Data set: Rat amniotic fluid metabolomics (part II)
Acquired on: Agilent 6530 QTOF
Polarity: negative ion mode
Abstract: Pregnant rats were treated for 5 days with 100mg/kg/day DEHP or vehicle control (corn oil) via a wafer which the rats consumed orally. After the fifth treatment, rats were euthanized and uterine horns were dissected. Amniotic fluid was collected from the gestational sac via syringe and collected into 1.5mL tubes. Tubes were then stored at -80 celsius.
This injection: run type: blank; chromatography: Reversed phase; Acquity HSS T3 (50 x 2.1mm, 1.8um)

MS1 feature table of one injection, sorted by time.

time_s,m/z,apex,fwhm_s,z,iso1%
1350,407.172,7.6e3,4,1,26
1350,398.117,5.8e3,3,-,-
1350,397.127,5.6e3,3,-,-
1350,439.338,5.6e3,8,-,-
1350,335.177,5.1e3,4,1,21
1350,323.222,5.0e3,3,-,-
1350,413.192,4.1e3,3,-,-
1350,315.192,4.1e3,4,1,20
1350,657.367,3.9e3,4,1,51
1350,612.302,3.9e3,5,1,51
1350,450.171,3.6e3,5,-,-
1350,889.586,3.6e3,3,1,62
1350,824.580,3.2e3,3,1,54
1350,682.389,3.1e3,4,-,-
1350,598.284,3.0e3,4,-,-
1350,707.392,3.0e3,3,1,51
1350,392.167,3.0e3,4,-,-
1350,872.628,2.6e3,3,-,-
1350,325.215,2.2e3,3,-,-
1350,114.934,2.0e3,14,-,-
1350,871.615,1.9e3,2,-,-
1350,892.586,1.9e3,3,-,-
1350,375.153,1.8e3,2,-,-
1351,438.323,9.0e3,2,-,-
1351,623.504,7.3e3,4,1,49
1351,406.146,4.8e3,5,-,-
1351,594.349,4.8e3,3,-,-
1351,459.309,4.3e3,6,1,32
1351,582.335,3.8e3,3,-,-
1351,660.357,2.7e3,4,-,-
1351,415.118,2.5e3,4,-,-
1351,584.327,2.3e3,3,-,-
1351,405.091,1.9e3,4,-,-
1351,403.284,1.8e3,13,-,-
1351,425.334,1.7e3,2,-,-
1351,585.327,1.6e3,4,-,-
1351,411.311,5.7e3,4,-,-
1351,425.149,4.0e3,8,1,28
1351,531.366,3.3e3,16,-,-
1351,475.168,3.1e3,4,1,38
1351,504.317,2.2e3,3,-,-
1351,417.122,2.1e3,3,-,-
1351,407.278,1.9e3,4,-,-
1352,487.342,6.1e3,10,1,33
1352,539.382,4.1e3,4,-,-
1352,117.929,3.7e3,14,-,-
1352,355.285,2.9e3,3,-,-
1352,611.490,2.8e3,5,1,42
1352,450.326,1.8e3,3,-,-
1352,550.354,8.3e3,3,-,-
1352,565.290,3.3e3,2,-,-
1352,171.103,3.2e3,3,-,-
1352,368.252,3.2e3,5,-,-
1352,265.217,3.1e3,3,-,-
1352,382.264,3.0e3,8,-,-
1352,591.459,2.3e3,3,-,-
1352,605.442,1.4e3,4,-,-
1353,988.717,2.6e3,4,1,54
1353,415.283,2.5e3,5,-,-
1353,801.580,2.0e3,2,-,-
1353,990.729,1.8e3,6,1,51
1353,640.295,6.4e3,3,-,-
1353,614.363,2.7e3,3,-,-
1353,985.669,2.3e3,4,-,-
1354,654.309,8.9e3,3,1,45
1354,101.934,8.5e3,16,-,-
1354,609.367,7.4e3,3,-,-
1354,592.380,5.9e3,3,-,-
1354,844.573,4.8e3,3,1,52
1354,819.582,4.0e3,2,-,-
1354,611.363,3.8e3,3,-,-
1354,599.344,3.1e3,4,-,-
1354,473.322,2.6e3,7,1,30
1354,867.599,2.5e3,3,1,70
1354,379.157,2.4e3,4,-,-
1354,834.536,2.4e3,3,1,55
1354,508.438,2.3e3,3,-,-
1354,557.380,2.3e3,5,-,-
1354,648.373,2.2e3,4,-,-
1354,940.664,1.9e3,3,1,57
1354,916.659,1.8e3,2,-,-
1354,842.600,1.8e3,3,1,85
1354,403.147,1.6e3,6,1,43
1354,360.268,1.6e3,3,-,-
1354,906.541,1.6e3,2,1,60
1354,383.173,9.4e3,5,1,25
1354,634.389,7.4e3,3,-,-
1354,817.586,7.2e3,2,-,-
1354,374.116,6.1e3,3,-,-
1354,426.172,5.1e3,4,1,31
1354,373.126,4.9e3,3,-,-
1354,389.192,4.4e3,4,1,25
1354,597.410,3.8e3,2,-,-
1354,659.382,3.7e3,3,1,43
1354,398.142,3.5e3,3,1,39
1354,799.610,2.9e3,3,-,-
1354,368.167,2.8e3,4,-,-
1354,580.363,2.7e3,5,-,-
1354,440.152,2.4e3,4,-,-
1354,581.370,2.1e3,2,-,-
1354,351.149,2.0e3,4,-,-
1354,291.192,1.9e3,2,-,-
1354,530.301,1.6e3,4,-,-
1354,668.418,1.6e3,3,-,-
1354,441.148,1.6e3,6,-,-
1354,548.294,1.5e3,5,-,-
1354,598.405,1.4e3,3,-,-
1355,485.382,8.5e3,3,-,-
1355,382.146,6.1e3,5,-,-
1355,726.455,4.7e3,4,-,-
1355,98.939,3.8e3,21,-,-
1355,145.925,3.0e3,22,-,-
1355,727.442,2.1e3,4,-,-
1355,381.092,1.7e3,2,-,-
1355,542.341,6.8e3,5,1,38
1355,760.586,3.9e3,3,-,-
1355,451.164,3.5e3,6,1,39
1355,494.393,2.6e3,5,-,-
1355,694.428,2.1e3,4,1,43
1356,297.243,5.8e3,6,1,26
1356,539.427,5.4e3,5,-,-
1356,620.360,3.6e3,3,-,-
1356,513.375,3.3e3,3,-,-
1356,551.388,2.8e3,3,-,-
1356,482.355,1.9e3,3,-,-
1356,393.121,1.9e3,5,-,-
1356,579.403,1.5e3,4,-,-
1356,406.302,1.5e3,14,-,-
1356,102.935,3.1e3,16,-,-
1356,391.122,2.7e3,5,-,-
1356,375.273,2.6e3,3,-,-
1356,541.357,2.3e3,5,-,-
1356,115.921,2.2e3,13,-,-
1356,495.388,2.1e3,3,-,-
1356,341.142,2.0e3,3,-,-
1357,469.361,9.4e3,3,-,-
1357,128.950,5.1e3,15,-,-
1357,554.381,2.9e3,4,-,-
1357,136.892,2.7e3,12,-,-
1357,409.302,2.0e3,3,-,-
1357,555.400,1.9e3,4,-,-
1357,605.439,1.9e3,6,-,-
1357,242.944,1.6e3,3,-,-
1357,401.290,3.7e3,3,-,-
1357,453.346,3.2e3,3,-,-
1357,285.243,2.6e3,3,-,-
1357,589.449,2.4e3,3,-,-
1357,353.272,1.8e3,3,-,-
1358,704.338,3.6e3,4,-,-
1358,626.322,3.5e3,3,-,-
1358,766.307,2.7e3,3,-,-
1358,834.534,2.4e3,6,-,-
1358,954.681,1.7e3,2,-,-
1358,341.273,1.7e3,6,-,-
1358,129.937,1.5e3,10,-,-
1358,637.354,7.7e3,5,-,-
1358,640.293,6.3e3,4,-,-
1358,698.322,6.2e3,4,1,38
1358,450.307,2.7e3,5,-,-
1358,716.293,1.6e3,3,-,-
1359,508.347,6.2e3,3,-,-
1359,587.502,5.6e3,3,-,-
1359,309.204,3.3e3,5,-,-
1359,548.298,2.8e3,4,-,-
1359,287.223,2.7e3,5,-,-
1359,370.146,1.7e3,5,-,-
1359,414.172,1.7e3,4,-,-
1359,573.490,4.0e3,3,1,39
1359,747.594,1.9e3,3,-,-
1360,385.331,6.6e3,3,1,27
1360,938.683,3.4e3,2,-,-
1360,416.323,3.3e3,3,-,-
1360,456.161,1.6e3,2,-,-
1360,500.187,3.4e3,2,-,-
1360,641.299,2.7e3,5,-,-
1360,674.526,2.5e3,3,-,-
1360,656.313,2.0e3,5,-,-
1360,823.507,1.7e3,2,-,-
1360,825.516,1.6e3,2,-,-
1361,299.258,8.3e3,3,1,20
1361,427.159,8.0e3,3,1,42
1361,677.456,6.5e3,2,-,-
1361,714.397,6.2e3,3,1,66
1361,734.421,4.8e3,3,-,-
1361,476.186,3.6e3,3,-,-
1361,988.713,2.4e3,5,1,63
1361,759.424,2.2e3,2,-,-
1361,962.699,1.9e3,5,-,-
1361,691.407,8.6e3,3,1,35
1361,710.420,6.5e3,3,-,-
1361,969.642,5.0e3,3,-,-
1361,968.648,4.6e3,2,-,-
1361,283.248,4.6e3,4,-,-
1361,966.675,2.4e3,4,-,-
1361,632.471,1.7e3,2,-,-
1362,437.338,9.8e3,3,1,31
1362,422.133,9.5e3,3,1,34
1362,533.384,9.2e3,4,1,44
1362,919.632,8.2e3,2,1,67
1362,361.192,8.1e3,3,1,23
